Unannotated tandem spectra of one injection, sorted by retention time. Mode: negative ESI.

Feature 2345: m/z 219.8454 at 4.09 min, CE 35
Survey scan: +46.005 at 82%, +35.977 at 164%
129.8664 999
50.4198 751
87.4286 743
101.1891 724
82.7125 698
89.5011 696
105.0914 694
93.2348 691
203.5470 658
124.5051 657
178.4135 644
72.1137 613
129.5949 612
97.8925 612
51.3793 599
81.3429 547

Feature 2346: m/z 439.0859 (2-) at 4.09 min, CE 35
78.9587 999
402.9943 517
128.0348 503
158.9252 464
439.0852 243
323.0282 216
96.9691 211
111.0195 207
235.9259 181
173.5557 172
289.1035 169
384.9842 153
160.0612 145
474.1741 133
272.9567 124
305.0170 123
294.5370 97
176.9355 95
345.1299 92
334.1346 89
361.4890 88
50.4637 78
108.4933 78
82.8228 77
161.1787 75
781.6455 74
145.9301 71
92.9076 69

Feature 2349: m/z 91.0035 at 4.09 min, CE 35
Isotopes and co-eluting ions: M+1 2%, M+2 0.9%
84.0442 999
51.8670 989
82.3261 958
50.9934 954
56.8868 929
70.7580 914
51.8807 891
82.7072 880
56.8130 832
51.7006 814
64.4580 788
55.0097 778

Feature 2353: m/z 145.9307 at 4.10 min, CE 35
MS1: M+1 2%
61.9880 999
73.9283 384
112.0242 344
59.0559 317

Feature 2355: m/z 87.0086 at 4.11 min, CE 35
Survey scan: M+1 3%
87.0081 999
50.8984 966
55.0071 917
56.9819 760

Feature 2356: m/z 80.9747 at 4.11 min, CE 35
55.7846 999
50.6789 877
55.0689 843

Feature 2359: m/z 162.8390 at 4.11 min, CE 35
162.8384 999
61.9879 568
93.9306 324
128.9927 288
73.9949 274
63.9266 256
55.9294 253
96.9979 234

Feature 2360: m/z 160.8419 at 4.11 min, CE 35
160.8415 999
104.9859 368
113.8569 367
69.9881 284

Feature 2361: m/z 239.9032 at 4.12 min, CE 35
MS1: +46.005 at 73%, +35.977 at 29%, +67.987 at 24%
216.9493 999
142.8712 986
184.1100 914
224.0142 912
139.8529 832
74.1039 798

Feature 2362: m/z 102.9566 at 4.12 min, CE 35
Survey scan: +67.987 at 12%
63.7965 999
57.9487 952
63.6555 949
89.7843 916
78.4509 908
77.6129 906
55.2653 903
68.7023 848

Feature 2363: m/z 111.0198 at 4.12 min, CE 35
111.0192 999
60.0733 933
72.6651 930
84.7691 876
93.4564 865
75.2606 858
51.7668 856
91.0963 856
97.4619 834
52.4297 814
64.8320 801
55.2651 771

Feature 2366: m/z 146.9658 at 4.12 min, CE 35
61.9881 999

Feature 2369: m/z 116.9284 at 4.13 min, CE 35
99.9255 999
116.9282 788
73.0290 133
59.0134 48
99.0078 37
106.0577 33

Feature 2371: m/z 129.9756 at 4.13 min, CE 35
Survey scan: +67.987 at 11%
61.9881 999
55.9397 15
74.9739 14
119.8593 12

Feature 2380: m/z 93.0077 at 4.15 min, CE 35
51.8363 999
71.3072 859
50.8641 825
81.9057 804
65.7823 779

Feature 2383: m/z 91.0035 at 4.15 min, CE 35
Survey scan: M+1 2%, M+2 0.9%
52.2670 999
50.8457 900
52.8994 890
57.7222 872
83.5111 871
68.6699 850
71.3032 839
51.5678 838

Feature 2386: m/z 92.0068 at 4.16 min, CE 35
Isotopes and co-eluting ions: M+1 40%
65.6299 999
57.8946 871
80.1513 830

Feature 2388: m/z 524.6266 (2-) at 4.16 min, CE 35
524.6257 999
189.0880 604
402.9951 560
78.9587 519
158.9251 411
384.9840 256
128.0348 226
300.1203 177
515.6205 156
111.0195 145
646.2567 144
272.9577 129
323.0280 117
461.1887 108
305.0186 105
96.9690 104
171.0768 104
176.9359 96
173.5399 90
516.1224 89
128.0714 81
61.9880 80
98.5306 71
647.2627 70
364.8617 68
858.5517 66
250.9329 66
403.9961 64

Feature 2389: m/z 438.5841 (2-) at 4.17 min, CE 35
78.9587 999
128.0350 688
402.9949 642
438.5821 547
158.9249 437
323.0292 313
96.9692 267
384.9847 249
111.0198 236
176.9352 177
127.0400 167
272.9576 166
160.0612 164
102.0556 164
849.8192 148
545.3063 133
289.1035 131
141.0011 130
345.1300 129
193.4789 126
324.4440 122
344.6162 120
67.0800 114
426.4874 113
132.8317 111
205.7228 111
95.2943 110
76.6888 109

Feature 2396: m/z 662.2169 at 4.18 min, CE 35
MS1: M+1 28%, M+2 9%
128.0348 999
662.2166 335
430.7514 159
333.9111 150
250.2385 146
451.3620 143
160.8808 141
386.8412 138

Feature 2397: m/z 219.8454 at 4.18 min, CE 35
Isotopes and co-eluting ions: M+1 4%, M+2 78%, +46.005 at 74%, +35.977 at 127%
129.8670 999
187.7896 642
125.0416 573
60.0857 506
72.9331 503
138.1006 500

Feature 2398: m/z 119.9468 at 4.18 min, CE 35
61.9881 999
89.0330 87
74.9593 74
85.0003 73

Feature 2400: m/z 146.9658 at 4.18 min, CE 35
61.9881 999

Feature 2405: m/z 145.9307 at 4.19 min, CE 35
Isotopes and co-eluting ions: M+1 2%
61.9878 999
131.1525 338
57.0120 304
50.0661 304

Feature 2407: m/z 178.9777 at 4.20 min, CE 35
90.9979 999
134.9876 732
57.4903 132
80.8869 128
176.6161 128
134.7411 127
59.7323 125
51.4724 124
98.3508 123
71.5466 120
130.7579 111

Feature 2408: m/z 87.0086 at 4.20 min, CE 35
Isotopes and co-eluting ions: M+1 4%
53.5822 999
84.0763 977
73.5493 919

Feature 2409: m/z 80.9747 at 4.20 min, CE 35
71.2388 999
69.2204 948
67.7068 901
68.4522 875
52.7644 847
58.8141 829
69.3363 816

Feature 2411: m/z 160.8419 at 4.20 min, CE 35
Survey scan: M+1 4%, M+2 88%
160.8420 999
54.0310 520
133.0577 492
52.9888 465
72.9034 433

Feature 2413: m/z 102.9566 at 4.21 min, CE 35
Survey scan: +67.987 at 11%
87.5291 999
67.2396 921
53.3012 862
73.2359 856
54.1113 810
69.9021 803

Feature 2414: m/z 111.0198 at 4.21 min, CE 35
111.0194 999
60.6508 729
95.8510 697
62.5375 665
53.7538 656
81.9005 619

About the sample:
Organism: Vibrio cholerae
Instrument: Thermo Fusion Orbitrap
Method: rp neg
Strain: N16961 background
Material: bacterial cells
Sample: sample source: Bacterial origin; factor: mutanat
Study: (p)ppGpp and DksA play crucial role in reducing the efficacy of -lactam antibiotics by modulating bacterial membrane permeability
